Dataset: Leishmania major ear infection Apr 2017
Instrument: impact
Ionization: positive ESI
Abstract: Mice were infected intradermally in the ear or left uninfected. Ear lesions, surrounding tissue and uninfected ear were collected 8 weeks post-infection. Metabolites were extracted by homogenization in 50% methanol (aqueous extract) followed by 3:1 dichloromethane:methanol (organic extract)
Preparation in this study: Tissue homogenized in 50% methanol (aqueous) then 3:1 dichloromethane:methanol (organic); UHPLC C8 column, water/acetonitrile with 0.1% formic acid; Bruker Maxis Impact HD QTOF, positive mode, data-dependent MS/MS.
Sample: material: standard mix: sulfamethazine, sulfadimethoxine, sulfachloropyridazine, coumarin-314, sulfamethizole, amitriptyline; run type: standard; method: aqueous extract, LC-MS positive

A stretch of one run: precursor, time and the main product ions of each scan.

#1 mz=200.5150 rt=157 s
# +++ (over 40%)
90.9534 108.0521 158.9728 176.9863 194.9937
# ++ (10 to 40%)
76.9355 92.0565 97.0150 103.9348 107.9892 108.9651 114.9788 125.0075 181.9875 182.0302 184.9737 186.0190 198.0605

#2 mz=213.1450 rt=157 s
# +++ (over 40%)
84.9665 113.0241 129.0535
# ++ (10 to 40%)
79.0289 131.0337 145.0466 172.9733 179.1051 195.1390 203.9844 204.9515 213.1436
# + (up to 10%)
88.9569 102.9771 120.9892 130.0560 189.0031 205.9809

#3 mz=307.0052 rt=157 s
# +++ (over 40%)
103.0615 131.0525 191.0905 209.0987
# ++ (10 to 40%)
91.0608 105.0522 112.0938 172.9581 178.0791 194.0666 196.9513 204.1055 231.8554 263.9204 264.9114
# + (up to 10%)
166.0618 215.0923 263.8779

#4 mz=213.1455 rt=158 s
# +++ (over 40%)
129.0527
# ++ (10 to 40%)
79.0287 84.9655 95.0176 102.9761 113.0223 131.0334 133.9831 145.0463 195.1345 213.1439
# + (up to 10%)
77.0114 97.0394 111.0410 120.9883 125.9911 168.9881 172.9606

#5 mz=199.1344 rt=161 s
# +++ (over 40%)
125.0062 174.9868 176.9866 199.1308
# ++ (10 to 40%)
81.0104 84.9691 89.9472 91.0617 108.0499 126.9681 153.9599 158.9745 175.9694 176.9604 177.9822 192.9824 195.0012 197.0121

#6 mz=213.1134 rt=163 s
# +++ (over 40%)
84.9662 213.1128
# ++ (10 to 40%)
79.0307 81.0513 92.0560 93.0665 94.0779 99.0722 107.0083 108.0345 109.0334 110.0628 129.0546 131.0139 156.0149 172.0935 186.0536 198.0155

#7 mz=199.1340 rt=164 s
# +++ (over 40%)
174.9872 176.9821
# ++ (10 to 40%)
79.0025 90.9587 102.9786 115.9661 129.0048 131.9815 156.9791 175.9836 192.9858 194.9938 199.1335
# + (up to 10%)
97.0023 146.9637 172.0470 182.0995 196.9944

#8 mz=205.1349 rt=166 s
# +++ (over 40%)
205.1334
# ++ (10 to 40%)
84.9666 92.0561 156.9746 176.1152 178.1231 203.0850
# + (up to 10%)
96.0198 107.0667 108.0505 109.0621 110.0613 130.0390 130.0758 132.0713 133.0066 174.9868 202.9404

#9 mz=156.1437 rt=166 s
# +++ (over 40%)
95.0164
# ++ (10 to 40%)
81.0528 84.0902 86.0118 97.0114 98.9841 104.0057 105.0546 116.9855 129.0750 154.0888
# + (up to 10%)
77.0059 99.0146 124.0574 127.0575 128.0752 133.0030 151.0695

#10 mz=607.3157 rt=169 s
# +++ (over 40%)
91.0607 117.0764 233.1349 278.1939
# ++ (10 to 40%)
84.0855 105.0752 155.0908 191.0904 205.1032 218.1102 234.1459 279.1967
# + (up to 10%)
103.0598 129.0739 179.0914 192.0952 207.1211 219.1127

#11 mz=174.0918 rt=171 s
# +++ (over 40%)
86.0112 95.0152
# ++ (10 to 40%)
79.0257 97.0099 99.0100 99.8923 114.0257 122.0243 128.1147 132.0082 132.9695 142.9867 146.9870 151.0738 155.0135 168.0300 171.0012
# + (up to 10%)
165.0091

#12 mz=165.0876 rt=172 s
# +++ (over 40%)
84.9675 95.0171
# ++ (10 to 40%)
86.0120 102.9773 133.9818 142.9900 151.0753
# + (up to 10%)
81.0275 120.9851 125.0141 136.0849 142.9691 143.0361 143.9972 147.0716 153.9953 156.1776 160.0796

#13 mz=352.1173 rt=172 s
# +++ (over 40%)
334.1078 352.1198
# ++ (10 to 40%)
105.0768 150.9790 216.9763 277.9006 350.1001
# + (up to 10%)
190.9697 202.0848 212.0656 218.9637 240.0873 240.1106 241.1112 255.0944 312.9106 329.1086 346.3085

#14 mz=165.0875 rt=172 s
# +++ (over 40%)
84.9667 95.0154
# ++ (10 to 40%)
77.0130 86.0094 87.0007 97.0160 97.9979 102.0257 102.9732 103.0142 112.9717 120.9837 124.0923 125.0208 129.0744 134.9801 138.9976 151.0763

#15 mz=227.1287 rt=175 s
# +++ (over 40%)
174.9900
# ++ (10 to 40%)
84.9667 105.9396 114.9620 116.9786 117.0199 117.9907 118.9714 119.9797 121.0449 125.0162 126.9769 136.9620 152.0259 184.9527 184.9747 194.9242 209.9642

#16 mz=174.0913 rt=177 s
# +++ (over 40%)
95.0164
# ++ (10 to 40%)
77.0070 79.0092 84.9668 86.0116 93.0483 99.0098 103.0162 104.0196 122.0078 122.0244 127.0020 132.0078 134.1222 150.0208 155.0088 167.0067 171.0102

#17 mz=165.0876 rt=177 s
# +++ (over 40%)
84.9672 95.0169
# ++ (10 to 40%)
86.0123 102.9790 104.0223 120.0891 133.0669 134.9841 137.1137 138.9991 142.0730 142.9962 151.0771
# + (up to 10%)
94.0170 121.9913 125.9875 129.0488 144.9825

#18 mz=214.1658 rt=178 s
# +++ (over 40%)
79.0280 84.9669
# ++ (10 to 40%)
75.0334 77.0122 95.0215 97.0361 102.9769 194.9524
# + (up to 10%)
93.0448 115.0619 120.9846 129.0531 132.9068 155.1275 176.9518 182.1056 187.0007 193.9524

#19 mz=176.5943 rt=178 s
# +++ (over 40%)
95.0158
# ++ (10 to 40%)
86.0120 151.0775 152.9926
# + (up to 10%)
77.0081 79.0251 96.0152 103.0163 133.0667 142.0738 168.9910 171.0023 172.9851

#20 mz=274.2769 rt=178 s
# +++ (over 40%)
274.2776
# ++ (10 to 40%)
84.9688 88.0819 129.0752 157.0136 234.9559 256.2632
# + (up to 10%)
84.9495 98.1017 101.0000 103.0620 176.0985 179.0703 187.0019 190.0837 208.9543 217.1106 266.9536

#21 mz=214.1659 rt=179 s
# +++ (over 40%)
79.0279 84.9685
# ++ (10 to 40%)
77.0109 95.0228 102.9773 113.0237 120.9883 138.9991 191.1579
# + (up to 10%)
80.0209 105.9577 129.0589 134.0009 135.0880 146.0111 166.9520 203.9646 209.1571

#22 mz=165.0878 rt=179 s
# +++ (over 40%)
84.9667 95.0157
# ++ (10 to 40%)
100.9793 102.9776 118.9641 120.0720 120.0867 127.0215 142.9871 151.0817
# + (up to 10%)
102.0216 103.0121 115.9760 117.0634 133.9896 134.9835 148.9865 152.9990

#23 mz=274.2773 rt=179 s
# +++ (over 40%)
88.0822 117.0779 191.0901 234.9570 274.2772
# ++ (10 to 40%)
103.9150 105.0813 129.0327 141.0737 157.0122 159.0457 173.0082 175.0043 178.0806 179.0891 198.9402 204.0980 256.2659

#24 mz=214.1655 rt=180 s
# +++ (over 40%)
79.0290
# ++ (10 to 40%)
75.0311 77.0132 84.9667 95.0228 97.0370 102.9769 117.0785 120.9839 155.1296 166.9582
# + (up to 10%)
93.0750 95.0440 105.0400 105.0641 113.0222 134.0104 191.1498

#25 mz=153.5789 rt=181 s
# +++ (over 40%)
95.0162
# ++ (10 to 40%)
87.0556 95.0561 96.0212 102.0261 112.1019 114.9573 118.9257 122.0987 131.0401 134.9845 141.0123 142.9816
# + (up to 10%)
84.9641 86.9491 131.9837

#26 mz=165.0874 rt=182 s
# +++ (over 40%)
84.9665 95.0157
# ++ (10 to 40%)
102.9767 104.9568 120.9857
# + (up to 10%)
79.0049 86.0102 91.0303 101.0372 103.0576 104.0201 122.0358 122.0743 134.9793 142.9874 150.9794 152.9975 159.1102

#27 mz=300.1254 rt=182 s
# +++ (over 40%)
184.1165 268.0991
# ++ (10 to 40%)
212.1114 269.1024 286.1095
# + (up to 10%)
156.0869 185.1191 196.1166 213.1128 300.1234

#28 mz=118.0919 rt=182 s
# +++ (over 40%)
118.0915
# ++ (10 to 40%)
76.9382 97.0142 113.0122
# + (up to 10%)
85.9548 94.9467 113.9692

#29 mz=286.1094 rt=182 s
# +++ (over 40%)
184.1163 212.1125 268.0986
# ++ (10 to 40%)
92.0563
# + (up to 10%)
108.0503 117.0766 128.0649 156.0194 185.1179 190.9720 191.9630 196.1130 213.1166 238.1415 269.1006 283.0891 283.1182 286.1082

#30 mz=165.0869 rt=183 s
# +++ (over 40%)
84.9658
# ++ (10 to 40%)
86.0119 95.0158 102.9750 108.0234 133.0683 138.9959 151.0762 152.0740
# + (up to 10%)
93.0746 97.9986 102.9966 107.0907 116.0065 120.9880 124.0926 132.9650 148.9989

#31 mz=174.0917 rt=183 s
# +++ (over 40%)
95.0171
# ++ (10 to 40%)
77.0052 80.9998 86.0107 87.9513 99.0096 112.0485 119.9671 123.0463 128.0187 131.9552 134.0194 150.0227 151.0755 152.9948 171.0031
# + (up to 10%)
77.0476 93.9667

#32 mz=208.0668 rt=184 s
# +++ (over 40%)
84.9662
# ++ (10 to 40%)
102.9758 120.9844 175.9905 184.1192
# + (up to 10%)
85.0551 85.0716 109.0109 116.0133 125.0104 135.0878 149.0203 150.9725 156.9808 166.9257 168.9762 175.9693 204.9840

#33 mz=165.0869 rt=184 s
# +++ (over 40%)
84.9679 95.0153
# ++ (10 to 40%)
86.0098 102.9751 105.0191 120.9763 124.0909 132.9659
# + (up to 10%)
77.0058 102.0245 114.0439 117.9769 121.9835 138.9918 146.0643 148.0877 151.0744 153.0241

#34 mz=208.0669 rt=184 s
# +++ (over 40%)
84.9668
# ++ (10 to 40%)
95.0156 102.9768 120.9890 139.0152 147.0680 174.9897 184.1179 184.9750 186.9964
# + (up to 10%)
74.9415 116.9909 134.0147 144.0201 148.9602 168.9782 193.0040 194.9689

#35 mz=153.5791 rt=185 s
# +++ (over 40%)
86.0126 95.0161
# ++ (10 to 40%)
74.9823 80.0552 84.9679 86.1110 88.9965 93.0187 96.0032 96.0874 103.0154 104.0187 134.9832 151.0785
# + (up to 10%)
77.0009 82.0360 93.0755 105.0776

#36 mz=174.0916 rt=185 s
# +++ (over 40%)
79.0276 95.0154
# ++ (10 to 40%)
85.9509 86.0114 95.0654 103.0117 122.0246 132.0130 150.9787 151.0766
# + (up to 10%)
77.0026 90.9541 102.0222 108.9077 133.0255 135.0299 165.0491 167.0084

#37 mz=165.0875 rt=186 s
# +++ (over 40%)
84.9658 95.0143
# ++ (10 to 40%)
102.9741 120.9848 124.0536 133.9873 151.0745 152.9605
# + (up to 10%)
74.9795 84.0512 96.0042 104.0198 125.9430 125.9924 130.0521 155.1318 159.9721 163.0814

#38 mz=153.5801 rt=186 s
# +++ (over 40%)
95.0156
# ++ (10 to 40%)
86.0098 93.0019 93.0259 102.0229 104.0249 110.0413 111.9846 118.9457 119.0626 134.9769 142.9912 150.0640 151.0787
# + (up to 10%)
79.0259 94.0340 97.0383 107.0042

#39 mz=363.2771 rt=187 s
# +++ (over 40%)
153.0099 155.0235 171.0194
# ++ (10 to 40%)
93.0416 121.0146 123.0039 137.0156 150.9712 152.0634 156.9878 172.0196 173.0139 174.9912 186.9985 187.0688 268.9262 322.1058 363.2754

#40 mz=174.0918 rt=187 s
# +++ (over 40%)
95.0155
# ++ (10 to 40%)
86.0102 99.0088 112.0169 122.0307 151.0756
# + (up to 10%)
79.0263 90.0731 103.0126 104.0180 117.0209 120.0425 127.0026 130.0561 132.0125 133.0668 142.9896 152.9927

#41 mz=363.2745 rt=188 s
# +++ (over 40%)
155.0246 171.0173
# ++ (10 to 40%)
94.0484 121.0190 137.0179 149.0366 153.0080 154.9958 186.9982 189.0268 227.9291 246.9168 250.1040 345.8901
# + (up to 10%)
168.9556 172.0149 172.0664 205.0061

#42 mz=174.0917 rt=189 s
# +++ (over 40%)
95.0166
# ++ (10 to 40%)
79.0036 86.0115 114.0432 122.0268 171.0054
# + (up to 10%)
79.0268 80.9995 89.0144 94.9932 97.0167 104.0048 126.0076 142.0725 147.0909 150.0174 152.9936 169.0172

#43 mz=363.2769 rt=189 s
# +++ (over 40%)
171.0179
# ++ (10 to 40%)
137.0162 139.0268 153.0086 155.0244 157.0049 157.0319 251.1538
# + (up to 10%)
105.0092 117.9712 121.0225 136.0510 157.8989 172.9946 295.1042 304.8500 312.9259 346.8093

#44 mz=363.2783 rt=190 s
# +++ (over 40%)
155.0249 171.0192
# ++ (10 to 40%)
137.0152 156.9937 172.0192 221.1027 252.9257 256.8956 259.9286 306.0979 330.8828 338.8958 352.6763
# + (up to 10%)
136.9956 180.9132 241.9847 245.0733 323.9617

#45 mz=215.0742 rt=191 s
# +++ (over 40%)
184.1145 212.1082
# ++ (10 to 40%)
79.0291 103.0127 121.0233 139.0322 185.1185 213.1138
# + (up to 10%)
74.9846 77.0140 85.0045 90.9062 108.9645 153.0571 156.0804 196.1176 197.1259 215.0737

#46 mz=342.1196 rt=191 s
# +++ (over 40%)
184.1161 212.1114 268.0985 334.0970
# ++ (10 to 40%)
185.1183 269.1037 286.1110 306.1038 316.0869 328.1023
# + (up to 10%)
213.1136 286.0763 288.0898 310.1039 314.0849 317.0939 335.1034 342.1220

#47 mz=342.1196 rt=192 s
# +++ (over 40%)
184.1157 212.1095 268.0998 334.0973
# ++ (10 to 40%)
269.1033
# + (up to 10%)
185.1189 210.0950 213.1166 240.1034 286.0831 286.1108 288.0952 298.0789 310.0970 316.0839 328.1052 335.1022 342.1195

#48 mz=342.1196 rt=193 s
# +++ (over 40%)
184.1155 212.1109 268.0988 334.0996
# ++ (10 to 40%)
185.1165 269.1011 286.1101 316.0904 328.1030 335.1023 342.1173
# + (up to 10%)
213.1170 240.1048 286.0746 298.0785 306.1049 314.0906 317.0899

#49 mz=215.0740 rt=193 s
# +++ (over 40%)
184.1159 212.1098
# ++ (10 to 40%)
103.0123 121.0241 139.0347 185.1194
# + (up to 10%)
75.0347 77.0135 79.0250 92.9574 97.0180 104.0169 131.9799 150.0301 162.0948 190.0470 210.9218 213.1134

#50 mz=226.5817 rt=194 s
# +++ (over 40%)
184.1158 212.1093
# ++ (10 to 40%)
88.9607 103.0123 108.9618 116.9771 117.9837 131.9792 150.9604 156.0914 174.9894 184.9718 185.1214 194.0732 196.1118
# + (up to 10%)
90.9534 118.9742 204.0672

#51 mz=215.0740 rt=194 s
# +++ (over 40%)
184.1163 212.1092
# ++ (10 to 40%)
79.0273 79.8861 84.9654 103.0120 118.8660 121.0231 139.0323 156.0836 162.0951 185.1207 188.1167 189.1174 190.0525
# + (up to 10%)
116.0072 210.9267 213.1185

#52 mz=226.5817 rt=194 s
# +++ (over 40%)
184.1158 212.1104
# ++ (10 to 40%)
90.9540 116.9765 131.9760 157.0177 168.0855 174.9872 184.0895 185.1187 192.9999 193.0683 197.9977 203.0700 209.9465 217.0542 224.0817
# + (up to 10%)
185.0823

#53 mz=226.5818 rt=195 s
# +++ (over 40%)
116.9786 184.1167 212.1091 215.0702
# ++ (10 to 40%)
90.9530 113.9714 118.9723 126.0404 131.9749 132.9885 155.9869 160.9702 174.9857 184.0750 185.1221 186.9740 210.9264 213.1144

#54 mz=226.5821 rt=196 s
# +++ (over 40%)
116.9778 184.1185
# ++ (10 to 40%)
90.9520 103.0118 112.0350 117.9858 131.9953 148.9638 156.9789 165.0269 168.0858 174.9819 184.9751 192.9934 194.0744 199.0712 212.1127 213.1098

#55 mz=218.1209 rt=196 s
# +++ (over 40%)
184.1164 212.1107 218.1205
# ++ (10 to 40%)
103.0137 139.0340 162.0963 189.1176 200.1101 213.1118
# + (up to 10%)
74.9823 129.0729 134.0656 144.0844 146.0676 172.1149 190.0536 190.0926 216.1069

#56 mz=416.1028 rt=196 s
# +++ (over 40%)
119.0910
# ++ (10 to 40%)
91.0592 102.1359 105.0753 107.0893 120.0948 133.0700 135.0860 209.0492 268.0991 316.0844 334.0997
# + (up to 10%)
195.1024 224.9159 324.1099 365.8764 368.8785 416.0974

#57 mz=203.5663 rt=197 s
# +++ (over 40%)
74.9781 95.0248 102.9823 103.0162 173.0007 184.1192 185.1238
# ++ (10 to 40%)
86.9828 90.9560 113.9645 121.0207 133.9647 175.1290 188.9655 194.9347 196.1100

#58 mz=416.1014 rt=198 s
# +++ (over 40%)
119.0910
# ++ (10 to 40%)
91.0617 104.0682 107.0925 117.0773 120.0943 308.3527 316.0842 334.0997 383.8769 416.0990
# + (up to 10%)
133.0828 149.0233 200.1193 268.0989 277.8538 303.8944 365.8787

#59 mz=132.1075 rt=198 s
# +++ (over 40%)
86.1023 99.0107
# ++ (10 to 40%)
80.9983 89.0114 89.9585 92.9537 93.0269 97.0139 106.0188 107.0192 115.0227 115.9701 116.0424 117.9654 121.0375 122.0249 126.9482 127.0079

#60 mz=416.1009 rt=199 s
# +++ (over 40%)
91.0601 119.0895
# ++ (10 to 40%)
79.0655 102.1321 105.0791 117.0755 196.1125 213.1345 225.9845 246.0681 268.0988 313.8207 316.0912 320.8853 334.0759 352.3683 369.8457 402.7062

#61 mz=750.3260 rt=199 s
# +++ (over 40%)
336.1231
# ++ (10 to 40%)
337.1278 437.1928
# + (up to 10%)
86.1038 101.9568 121.1020 155.0855 167.0997 194.0088 203.9226 258.1035 308.0945 311.9541 322.9258 438.1911 487.9315 556.2796 711.9532

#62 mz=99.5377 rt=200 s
# +++ (over 40%)
74.9445 96.0140 97.0143 97.0337
# ++ (10 to 40%)
75.9412 89.8975 90.9538 91.9531 92.9540 96.9380
# + (up to 10%)
95.9565

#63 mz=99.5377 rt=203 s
# +++ (over 40%)
96.0177 97.0155
# ++ (10 to 40%)
74.9833 75.9416 82.0717 88.0292 90.9564 91.9554 92.9547 98.0048

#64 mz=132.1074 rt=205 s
# +++ (over 40%)
86.1010 106.0212
# ++ (10 to 40%)
85.0718 86.0683 90.9520 97.0141 98.0125 99.0104 104.9611 105.0433 116.9783 118.9719
# + (up to 10%)
79.0584 90.9091 108.9672 115.9692 126.0309

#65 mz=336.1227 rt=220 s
# +++ (over 40%)
336.1223
# ++ (10 to 40%)
308.0970
# + (up to 10%)
74.9825 121.9105 125.0750 194.9489 206.9517 212.9568 225.9616 229.0093 230.9318 230.9971 269.9197 287.8551 292.8945 293.9892 313.9187 320.0575

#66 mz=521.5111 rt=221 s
# +++ (over 40%)
86.1031 104.1119 125.0045 184.0762
# ++ (10 to 40%)
91.0656 98.9927 113.0055 185.0658 199.0120 199.9969 214.0110 217.0194 229.0024 230.0071 230.9296 231.0166 248.0025 321.1419

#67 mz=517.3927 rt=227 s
# +++ (over 40%)
194.9960 197.0157 198.9939 213.0098 214.9885 217.0024 247.0144
# ++ (10 to 40%)
81.0774 179.0088 180.9843 182.9975 198.0151 229.0037 230.0018 231.0172 232.9998 249.0092 517.3890

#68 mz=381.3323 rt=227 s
# +++ (over 40%)
113.0227 129.0524 145.0452 381.3321
# ++ (10 to 40%)
95.0238 111.0408 130.0524 131.0317 363.3168
# + (up to 10%)
153.0990 230.9300 255.0341 272.8635 286.1244 308.9078 309.9080 347.2838 365.3202

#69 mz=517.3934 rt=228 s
# +++ (over 40%)
197.0141 198.9949 213.0087 214.0142 217.0068 229.0048 231.0164 247.0140 517.3941
# ++ (10 to 40%)
140.0775 184.8436 194.9983 196.9826 211.9852 214.9868 233.0043 248.0127 311.1207

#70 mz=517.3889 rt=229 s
# +++ (over 40%)
197.0157 198.9954 213.0121 214.9911 229.0022 247.0151
# ++ (10 to 40%)
183.0052 194.9982 198.0199 199.9922 214.0102 215.0219 217.0082 223.0209 231.0205 232.9984 248.9899 249.0143

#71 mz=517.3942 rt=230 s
# +++ (over 40%)
197.0159 213.0126 214.9914 217.0018 229.0067 233.0032 247.0152
# ++ (10 to 40%)
183.0008 190.9641 196.9737 199.0046 210.9926 214.0097 215.0210 230.9812 234.9980 246.9674 460.0399

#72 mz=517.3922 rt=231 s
# +++ (over 40%)
197.0129 198.9947 213.0090 214.9918 229.0025 231.0173 247.0146
# ++ (10 to 40%)
180.9887 183.0096 194.9993 198.0157 214.0076 215.9893 217.0066 232.9975 233.9985 248.0120 249.0204

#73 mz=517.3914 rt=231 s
# +++ (over 40%)
195.0015 197.0153 198.9947 213.0065 214.9935 229.0051 233.0019 247.0132 517.3900
# ++ (10 to 40%)
182.9997 214.0103 215.9918 217.0046 231.0203 234.0024 234.9895 248.0208 309.1310

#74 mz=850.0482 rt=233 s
# +++ (over 40%)
184.0775 807.9957
# ++ (10 to 40%)
86.1022 95.0907 125.0099 173.1343 183.9753 232.9267 245.9423 319.9362 523.9575 635.9758 675.9732 809.0078
# + (up to 10%)
157.1140 212.0947 229.0330 545.2802
